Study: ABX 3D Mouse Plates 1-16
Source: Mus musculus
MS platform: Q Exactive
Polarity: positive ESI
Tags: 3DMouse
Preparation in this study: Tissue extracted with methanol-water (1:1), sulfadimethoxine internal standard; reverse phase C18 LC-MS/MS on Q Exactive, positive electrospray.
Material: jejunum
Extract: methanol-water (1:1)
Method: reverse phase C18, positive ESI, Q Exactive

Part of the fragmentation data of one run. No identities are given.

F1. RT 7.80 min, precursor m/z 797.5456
strong (>30%): 321.2099 339.2215 395.2480
medium (5-30%): 441.2512
weak (<5%): 191.1600 259.1508 275.0747 288.2729 340.2245 357.2355 391.2500 396.2535 591.8298

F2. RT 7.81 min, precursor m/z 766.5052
strong (>30%): 336.1750 337.1822 339.2901 355.1945
medium (5-30%): 55.9349 238.0655 252.0812 256.0754 270.0913 334.1602 335.1667 354.1852 410.2135 411.2199

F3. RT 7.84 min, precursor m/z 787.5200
strong (>30%): 184.0737 339.2210
medium (5-30%): 86.0967 321.2099 395.2478 431.2237
weak (<5%): 104.1074 125.0000 340.2248 764.0269

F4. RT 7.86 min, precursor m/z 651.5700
strong (>30%): 117.0368
medium (5-30%): 95.0161 135.0472
weak (<5%): 57.0874 59.0497 67.0549 99.0263 125.9059 343.1930 453.2721 496.1044

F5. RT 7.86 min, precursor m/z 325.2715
strong (>30%): 325.2715
weak (<5%): 52.0730 54.9569 60.0796 62.0603 66.9448 261.8940 270.2831 307.7688

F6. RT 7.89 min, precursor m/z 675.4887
strong (>30%): 319.1944 321.2106 337.2057 339.2214
medium (5-30%): 184.0738 338.2093 395.2502
weak (<5%): 170.9754 198.0382 208.0326 320.1976 322.2120 338.6731 675.4917

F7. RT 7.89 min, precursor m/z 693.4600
strong (>30%): 189.0060 337.1677
medium (5-30%): 167.0373 174.9903 184.0734 185.0113 199.0275 203.0213 225.0427 229.0371 239.0587 245.0319 335.1545 413.2200

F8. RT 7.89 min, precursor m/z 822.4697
strong (>30%): 88.9975 327.2275
medium (5-30%): 59.0496 430.1790 822.4688
weak (<5%): 62.9822 79.0065 109.0260 117.0914 175.9928 328.2306 531.7498 766.8167 785.9272

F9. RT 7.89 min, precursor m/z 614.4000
strong (>30%): 334.1595
medium (5-30%): 55.9349 90.9478 184.0743 275.0738 277.0887 278.0960 291.1049 332.1418 335.1647
weak (<5%): 151.9762 255.0671 264.2688 284.1231

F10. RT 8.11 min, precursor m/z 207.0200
strong (>30%): 115.9643 133.9748
medium (5-30%): 116.9722 165.9913 184.0020
weak (<5%): 148.0871 156.9913 165.1142

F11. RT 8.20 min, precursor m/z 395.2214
strong (>30%): 116.9722 116.9847 131.0006 158.9954 173.0112 174.9903 177.0058 189.0058 313.1660 331.1784 349.1886
medium (5-30%): 181.0528 187.0274 203.0214

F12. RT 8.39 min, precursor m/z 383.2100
strong (>30%): 176.9855 187.0064 191.0015 205.0184
medium (5-30%): 132.9955 159.0119 172.9906 177.9880 192.0036 201.0222 239.1096 243.0704 339.1662 341.1795

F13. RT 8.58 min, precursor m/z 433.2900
strong (>30%): 216.1401 231.1490 375.2069 433.2859
medium (5-30%): 86.0967 184.0738 188.1073 203.1181 217.1413 330.8311 349.1894 377.2233
weak (<5%): 180.0114 214.1236

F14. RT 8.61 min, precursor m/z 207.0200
strong (>30%): 115.9643 133.9749
medium (5-30%): 116.9720 165.9918 184.0019
weak (<5%): 113.9636 124.0872 148.0872 156.9912 165.1140 166.0987

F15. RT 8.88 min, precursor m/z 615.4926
strong (>30%): 184.0736
medium (5-30%): 86.0966 264.2686
weak (<5%): 89.0596 125.0002 257.2960 265.2708 418.6723 419.7376 457.1053

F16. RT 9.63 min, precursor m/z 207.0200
strong (>30%): 115.9643 133.9749
medium (5-30%): 165.1138 165.9915 184.0015
weak (<5%): 116.9723 156.9908

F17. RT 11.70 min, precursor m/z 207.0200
strong (>30%): 115.9644 133.9751
medium (5-30%): 165.1143 184.0019
weak (<5%): 116.9726 156.9913 165.9919 166.0970 198.2542
